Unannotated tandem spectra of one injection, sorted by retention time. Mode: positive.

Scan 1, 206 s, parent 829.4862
strong (>30%): 183.129 211.126 217.117 242.098 324.218 361.179 441.302 599.318 712.404 829.485
medium (5-30%): 231.154 389.174 442.306 486.231 571.323 600.320 685.425 713.407

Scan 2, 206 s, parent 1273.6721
strong (>30%): 441.302 608.378 742.452 743.455 1273.671
medium (5-30%): 183.128 211.127 229.138 324.218 337.213 365.210 399.198 442.306 512.286 609.379 625.371 685.427 744.458

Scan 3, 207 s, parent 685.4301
strong (>30%): 183.129 211.127 217.116 245.113 324.218 441.302
medium (5-30%): 184.132 212.130 231.154 246.117 325.221 342.172 358.204 427.264 442.305 455.260 568.348 685.429

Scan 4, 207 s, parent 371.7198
strong (>30%): 86.065 127.061 155.059 183.129 217.117 284.127
medium (5-30%): 70.032 72.047 118.060 120.054 195.130 211.126 223.127 245.113 256.130 274.141 285.129 302.138

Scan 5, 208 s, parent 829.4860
strong (>30%): 183.130 211.127 217.116 242.098 324.218 361.179 441.302 599.318 829.484
medium (5-30%): 231.155 245.113 389.175 442.305 458.236 486.232 571.322 600.321 712.404

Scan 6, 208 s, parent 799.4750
strong (>30%): 183.130 211.127 212.085 217.117 324.218 331.166 360.183 427.248 441.302 569.308 682.393 799.474
medium (5-30%): 229.139 231.155 359.163 442.306 456.219 541.312

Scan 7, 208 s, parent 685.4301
strong (>30%): 183.129 211.127 217.117 245.114 324.217 441.301
medium (5-30%): 70.031 86.066 212.130 229.139 231.154 246.117 342.172 427.265 442.305 455.260 568.347 685.429

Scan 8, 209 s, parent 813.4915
strong (>30%): 183.129 211.127 217.117 226.102 324.218 345.183 441.302 583.323 696.409 813.489
medium (5-30%): 231.154 245.114 373.179 442.241 442.305 470.235 555.327 584.325

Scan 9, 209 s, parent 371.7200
strong (>30%): 86.065 127.061 155.059 183.129 217.116 284.127
medium (5-30%): 70.032 72.048 118.060 120.054 195.130 211.127 223.127 245.113 256.130 274.141 285.130 302.137

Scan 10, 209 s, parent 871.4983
strong (>30%): 183.129 211.126 324.218 441.301 871.495
medium (5-30%): 217.116 231.155 266.099 284.112 385.180 403.191 413.175 431.186 442.305 528.243 623.319 641.329 754.416

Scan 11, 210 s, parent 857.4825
strong (>30%): 183.129 211.126 270.095 324.218 389.175 441.302 627.313 740.402 857.480
medium (5-30%): 217.116 229.139 231.155 245.113 417.171 442.305 486.234 514.227 599.318

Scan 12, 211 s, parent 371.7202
strong (>30%): 70.031 86.066 120.054 127.061 155.059 183.129 211.126 217.117 284.126
medium (5-30%): 72.047 118.059 195.130 223.127 229.137 245.114 256.130 274.141 302.138

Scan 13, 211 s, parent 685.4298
strong (>30%): 183.129 211.126 217.118 229.139 245.114 263.125 360.183 441.301
medium (5-30%): 70.032 86.065 120.054 212.128 231.154 324.218 342.173 361.186 455.262 685.428

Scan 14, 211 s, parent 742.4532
strong (>30%): 155.059 183.129 211.126 231.154 324.218 441.302
medium (5-30%): 127.061 245.113 284.127 302.139 371.201 399.196 442.305 484.288 512.283 597.375 625.369 742.451

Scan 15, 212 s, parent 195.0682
strong (>30%): 138.042 195.068
medium (5-30%): 83.029 110.044 123.016
weak (<5%): 69.011 70.032 97.009 98.032 109.011 124.086 135.043 137.046 139.045 151.063 154.051 166.086 169.111

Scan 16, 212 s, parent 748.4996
strong (>30%): 211.127 229.138 748.499
medium (5-30%): 70.032 86.065 169.112 183.129 197.110 230.142 233.111 310.201 407.259 409.201 421.274 439.285 440.288 492.351 520.346

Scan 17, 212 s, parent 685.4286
strong (>30%): 183.129 211.126 217.117 229.138 245.114 263.126 360.183 441.302 473.272 685.428
medium (5-30%): 70.032 86.066 120.054 169.112 231.153 324.218 342.173 455.261

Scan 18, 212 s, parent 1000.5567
strong (>30%): 365.210 593.365 1000.556
medium (5-30%): 183.129 211.127 229.138 233.113 261.109 337.214 366.212 383.219 594.365 740.436 744.410 772.407 773.410
weak (<5%): 245.113 512.283

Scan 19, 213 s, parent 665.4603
strong (>30%): 229.138
medium (5-30%): 70.032 86.065 183.129 199.162 211.126 227.159 230.142 324.217 439.285
weak (<5%): 120.054 184.133 212.129 325.221 342.230 409.311 437.306 440.288

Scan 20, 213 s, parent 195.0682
strong (>30%): 138.042 195.069
medium (5-30%): 83.029 110.044 123.016
weak (<5%): 70.031 97.010 98.031 109.011 111.028 111.046 124.017 124.086 139.044 151.064 153.040 154.049 169.111

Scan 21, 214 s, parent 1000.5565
strong (>30%): 365.210 593.365 1000.556
medium (5-30%): 183.129 211.127 229.138 261.109 337.214 366.213 512.285 594.368 740.435 744.413 772.405 773.407
weak (<5%): 233.112 245.114 252.120

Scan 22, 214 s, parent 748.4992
strong (>30%): 183.129 211.126 229.138
medium (5-30%): 70.031 86.066 120.054 129.077 169.112 197.110 230.142 310.201 407.258 409.202 421.275 439.285 492.351 520.346 748.499

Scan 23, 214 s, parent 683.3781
strong (>30%): 70.032 86.065 120.055 183.129 211.127 217.117 229.138 245.113 263.126 314.174 360.184 376.215 441.301 473.272 474.274
medium (5-30%): 129.077 169.112 324.218

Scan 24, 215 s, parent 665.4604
strong (>30%): 183.129 211.127 229.138
medium (5-30%): 70.032 86.066 120.054 199.162 227.159 230.141 324.218 326.197 338.198 342.229 439.286
weak (<5%): 184.132 212.130 437.307 451.287

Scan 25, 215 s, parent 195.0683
strong (>30%): 138.042
medium (5-30%): 83.029 110.044 123.016 195.068
weak (<5%): 69.011 70.031 72.049 98.032 109.012 124.087 132.933 136.025 137.047 139.045 151.064 153.045 154.049

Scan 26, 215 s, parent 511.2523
strong (>30%): 227.101 255.098
medium (5-30%): 70.032 84.049 86.065 110.043 120.054 129.077 130.040 136.052 156.055 183.129 211.127 217.115 228.105 229.138 256.102 283.096

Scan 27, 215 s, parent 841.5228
strong (>30%): 183.129 211.127 217.116 245.101 324.218 373.215 441.301 611.354 841.521
medium (5-30%): 229.138 231.155 254.136 342.172 401.211 442.305 455.260 498.268 724.441

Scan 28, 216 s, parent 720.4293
strong (>30%): 183.129 229.139 244.151
medium (5-30%): 70.032 86.065 211.126 217.117 226.139 245.114 245.155 263.125 360.183 379.189 381.243 439.286 488.284 717.401 718.406

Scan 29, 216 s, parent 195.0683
strong (>30%): 138.042
medium (5-30%): 110.044 123.016 195.068
weak (<5%): 69.011 70.031 83.029 98.031 109.011 111.029 123.063 124.086 132.934 137.048 139.044 149.084 151.067 154.051

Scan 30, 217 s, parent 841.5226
strong (>30%): 183.129 211.126 217.116 229.138 245.100 324.217 373.215 441.301 611.354 841.519
medium (5-30%): 231.155 254.136 302.137 442.303 455.261 498.270 583.351 724.441

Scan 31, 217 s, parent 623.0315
strong (>30%): 477.985 540.004 558.015 623.031
medium (5-30%): 120.054 183.129 229.138 289.931 331.944 351.952 373.957 393.964 413.971 415.965 455.983 457.979 475.990 541.005

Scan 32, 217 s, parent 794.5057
strong (>30%): 229.138
medium (5-30%): 70.032 86.065 120.054 183.129 211.126 215.122 230.141 243.118 324.217 340.177 356.208 368.173 439.286 440.289 453.268 566.353 794.506

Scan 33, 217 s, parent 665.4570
strong (>30%): 86.066 183.129 211.127 229.138 342.229
medium (5-30%): 70.032 110.043 120.054 129.077 136.051 184.132 212.129 324.217 326.197 338.198 343.232 439.285 665.458

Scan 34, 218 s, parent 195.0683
strong (>30%): 138.042
medium (5-30%): 83.030 110.043 123.016 139.044 195.068
weak (<5%): 69.011 70.031 98.031 109.012 110.023 111.028 124.086 125.045 132.933 151.063 154.051 166.090

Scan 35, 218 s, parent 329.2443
strong (>30%): 70.032 110.044 112.060 116.044 158.070 175.098 270.192 329.245
medium (5-30%): 84.049 86.065 114.076 115.059 120.054 129.077 130.072 155.121 159.070 312.218

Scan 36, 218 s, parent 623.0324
strong (>30%): 477.985 540.004 558.015 623.032
medium (5-30%): 86.065 120.054 183.129 229.139 289.931 331.944 351.952 393.963 413.971 415.966 455.983 457.979 475.989 541.005

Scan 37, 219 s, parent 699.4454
strong (>30%): 201.120 211.127 229.118 257.114 467.261
medium (5-30%): 132.056 183.129 258.118 263.125 324.219 326.197 354.173 358.203 376.215 439.265 468.265 580.349 697.430

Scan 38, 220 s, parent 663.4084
strong (>30%): 229.138
medium (5-30%): 70.032 183.129 230.141 239.123 322.166 323.168
weak (<5%): 86.065 184.133 197.110 211.127 225.107 231.144 342.229 407.258 435.255 439.286 440.289

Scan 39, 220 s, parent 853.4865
strong (>30%): 183.129 211.127 266.100 385.180 413.176 441.302 510.232 595.323 623.318
medium (5-30%): 184.132 217.117 231.154 324.218 386.184 414.179 596.325 624.322 736.405

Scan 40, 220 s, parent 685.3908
strong (>30%): 685.390
medium (5-30%): 229.138 572.305 573.308
weak (<5%): 70.032 86.066 110.044 120.055 129.077 183.129 211.126 322.166 348.182 429.242 457.237 461.268 475.249 574.309

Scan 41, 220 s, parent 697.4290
strong (>30%): 183.129 201.120 211.126 229.118 257.114
medium (5-30%): 70.031 86.065 132.055 229.136 258.118 326.196 354.172 372.183 376.216 439.265 467.260 469.240 697.426

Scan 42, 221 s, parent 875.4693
strong (>30%): 875.469
medium (5-30%): 183.129 211.126 229.139 344.172 776.400
weak (<5%): 70.032 86.066 120.054 129.077 169.112 226.101 227.087 360.183 439.286 441.302 583.324 777.402

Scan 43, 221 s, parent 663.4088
strong (>30%): 229.138
medium (5-30%): 70.032 183.129 230.142 239.123 322.165
weak (<5%): 86.065 110.043 120.054 129.077 184.131 197.110 211.127 225.107 323.167 407.259 435.254 439.285

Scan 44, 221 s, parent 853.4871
strong (>30%): 183.129 211.126 324.218 385.179 413.176 441.302 595.322
medium (5-30%): 217.116 231.154 266.100 268.152 387.231 442.305 510.231 512.283 623.319 625.370 738.456

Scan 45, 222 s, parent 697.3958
strong (>30%): 183.129 211.126 469.240
medium (5-30%): 70.032 86.065 116.044 120.054 184.132 201.119 212.129 229.138 257.114 324.217 326.197 356.151 372.184 441.246 470.242

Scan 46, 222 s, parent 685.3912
strong (>30%): 685.390
medium (5-30%): 70.031 86.066 110.043 120.055 129.077 136.051 156.053 183.129 211.127 217.118 229.139 245.112 263.124 572.304 573.310
weak (<5%): 155.059 429.244

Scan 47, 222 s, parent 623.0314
strong (>30%): 477.986 540.004 558.015 623.031
medium (5-30%): 289.930 331.944 351.950 353.947 373.956 393.964 413.971 415.966 455.982 457.978 475.989 541.006
weak (<5%): 269.923 333.940

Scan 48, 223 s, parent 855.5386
strong (>30%): 183.129 211.127 217.116 229.138 324.218 387.232 441.301 625.371 855.537
medium (5-30%): 231.154 268.151 302.139 413.175 442.305 484.289 512.283 597.374 738.457

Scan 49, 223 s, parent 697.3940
strong (>30%): 183.129 211.126
medium (5-30%): 70.032 86.065 110.042 116.043 120.054 129.077 136.051 184.132 229.138 257.115 263.126 326.197 356.152 372.185 441.244 469.241

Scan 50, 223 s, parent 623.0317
strong (>30%): 477.985 540.004 558.014 623.031
medium (5-30%): 289.931 331.944 351.951 353.946 373.957 393.964 413.971 415.966 455.982 457.979 475.990 541.006
weak (<5%): 269.923 333.940

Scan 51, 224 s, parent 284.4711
strong (>30%): 110.043 156.053 211.102
medium (5-30%): 70.032 84.049 112.059 120.054 129.076 142.062 152.048 166.038 169.079 174.995 185.084 207.106 217.091 228.129 235.102

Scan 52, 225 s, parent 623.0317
strong (>30%): 477.985 540.003 558.015 623.031
medium (5-30%): 289.931 331.943 351.951 393.964 413.969 415.967 455.983 457.978 475.990 541.005
weak (<5%): 129.077 269.924 329.947 353.946

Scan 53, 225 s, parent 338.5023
strong (>30%): 110.044 129.076 244.150
medium (5-30%): 70.032 84.049 86.064 115.060 120.054 121.059 130.040 130.061 147.089 156.054 193.078 217.113 226.110 231.107 266.148

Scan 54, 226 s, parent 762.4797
strong (>30%): 183.129 229.138 421.238
medium (5-30%): 70.031 86.065 184.133 211.127 230.142 324.181 393.243 422.241 439.285 506.328 534.326
weak (<5%): 120.054 324.215 440.290 535.330

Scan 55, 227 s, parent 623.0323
strong (>30%): 477.985 540.004 558.015 623.032
medium (5-30%): 287.935 289.931 331.944 351.951 393.963 413.970 415.967 455.982 457.979 475.990 541.006
weak (<5%): 269.924 353.947 395.959

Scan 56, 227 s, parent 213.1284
strong (>30%): 110.043
medium (5-30%): 70.032 82.020 83.029 86.066 93.015 95.031 98.031 111.047 114.063 138.104 153.043 154.050 155.058 156.055 162.080 211.098 211.126

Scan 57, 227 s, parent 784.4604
strong (>30%): 784.460
medium (5-30%): 70.031 86.065 120.055 129.077 183.129 211.127 229.139 244.114 671.374
weak (<5%): 110.044 115.059 136.050 230.142 256.213 263.125 360.184 672.378

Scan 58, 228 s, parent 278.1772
strong (>30%): 91.024 105.041 117.043 155.063 178.057 179.065 191.066 192.072 203.067 204.074 205.083 218.092 233.116
medium (5-30%): 115.027 129.044 193.081 217.084 278.177

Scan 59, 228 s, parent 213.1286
strong (>30%): 110.044
medium (5-30%): 70.032 72.011 81.013 82.022 83.029 93.016 98.030 114.064 138.105 152.048 153.046 154.051 156.053 162.080 183.128 211.101 211.126

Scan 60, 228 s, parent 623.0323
strong (>30%): 477.986 540.004 558.015 623.032
medium (5-30%): 289.932 331.944 351.951 373.956 393.964 413.971 415.966 455.982 457.978 475.990 541.005
weak (<5%): 290.915 291.926 353.946

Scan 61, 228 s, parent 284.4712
strong (>30%): 110.044 211.101
medium (5-30%): 70.032 84.050 111.045 112.060 120.054 129.077 130.040 138.042 156.053 162.079 169.078 207.105 217.091 228.130 235.104 253.115

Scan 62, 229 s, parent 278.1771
strong (>30%): 91.024 105.041 117.043 155.063 178.057 179.065 191.066 203.067 204.074 205.082 218.092 233.116
medium (5-30%): 115.027 129.044 192.072 193.081 217.083 278.177

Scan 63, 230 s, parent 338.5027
strong (>30%): 70.031 110.044 120.054 129.077 147.089 244.151
medium (5-30%): 84.049 86.066 111.046 112.059 130.060 136.050 156.053 209.111 217.117 226.110 231.110 292.973

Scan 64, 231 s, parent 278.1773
strong (>30%): 91.024 105.041 117.043 155.063 178.057 179.065 191.066 203.067 204.074 205.083 218.092 233.116
medium (5-30%): 115.027 129.044 192.072 193.081 217.084 278.177

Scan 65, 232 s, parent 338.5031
strong (>30%): 84.049 110.043 120.054 129.077 244.150
medium (5-30%): 70.032 84.012 86.066 111.046 115.060 130.038 130.061 147.089 156.054 217.115 226.139 231.108 266.147

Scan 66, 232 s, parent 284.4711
strong (>30%): 110.043 156.054 167.039 185.051 211.101 235.102
medium (5-30%): 70.032 84.050 86.067 120.054 162.080 169.079 185.083 207.107 213.048 228.129 231.109 238.081

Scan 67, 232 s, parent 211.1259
strong (>30%): 70.031 98.030 110.043 138.103 154.051 211.126
medium (5-30%): 81.012 82.020 83.029 86.065 93.014 95.031 114.064 124.038 139.062 156.056 162.082 183.129

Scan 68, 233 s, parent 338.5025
strong (>30%): 110.044 129.076
medium (5-30%): 70.032 84.050 86.066 120.055 130.061 136.051 147.088 155.069 156.053 175.095 182.094 217.117 226.140 231.107 244.150 266.148

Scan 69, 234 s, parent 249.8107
strong (>30%): 70.032 110.043 231.108
medium (5-30%): 84.051 86.065 112.011 112.060 120.053 121.999 129.077 130.977 139.026 140.010 156.054 162.079 175.100 176.098 207.098

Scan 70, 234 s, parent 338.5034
strong (>30%): 110.043 120.054 244.151
medium (5-30%): 70.032 84.049 86.065 129.077 130.061 146.073 147.088 156.054 182.097 192.082 217.115 226.137 245.153 248.137 266.149

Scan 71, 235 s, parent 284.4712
strong (>30%): 110.043 211.100
medium (5-30%): 70.031 112.059 120.055 156.055 162.082 166.038 167.039 185.050 185.083 207.105 213.047 228.127 231.109 235.103 238.079 241.081

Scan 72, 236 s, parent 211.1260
strong (>30%): 70.032 110.043 154.051 211.126
medium (5-30%): 71.035 83.028 86.066 93.014 95.031 98.031 112.058 114.065 125.044 138.103 153.042 156.054 162.079 183.128

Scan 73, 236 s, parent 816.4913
strong (>30%): 136.051 338.198 473.271 501.266 572.307
medium (5-30%): 86.065 137.054 183.129 185.109 211.127 235.091 245.171 339.201 348.182 474.272 502.271 573.310 685.392

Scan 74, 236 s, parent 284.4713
strong (>30%): 110.044 156.054 211.101 235.102
medium (5-30%): 70.032 84.050 93.015 111.047 112.059 120.054 129.075 162.081 166.040 169.075 207.110 217.091 228.128 231.110

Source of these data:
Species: Paenibacillus
Acquired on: impact HD
Preparation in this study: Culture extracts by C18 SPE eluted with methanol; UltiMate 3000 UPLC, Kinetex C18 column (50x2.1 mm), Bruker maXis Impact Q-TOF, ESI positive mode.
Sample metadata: material: bacterial culture extract; medium: Nutrient Broth; time: 48 h; treatment: coffee extract
Data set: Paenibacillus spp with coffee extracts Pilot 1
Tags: Paenibacillus, Coffee
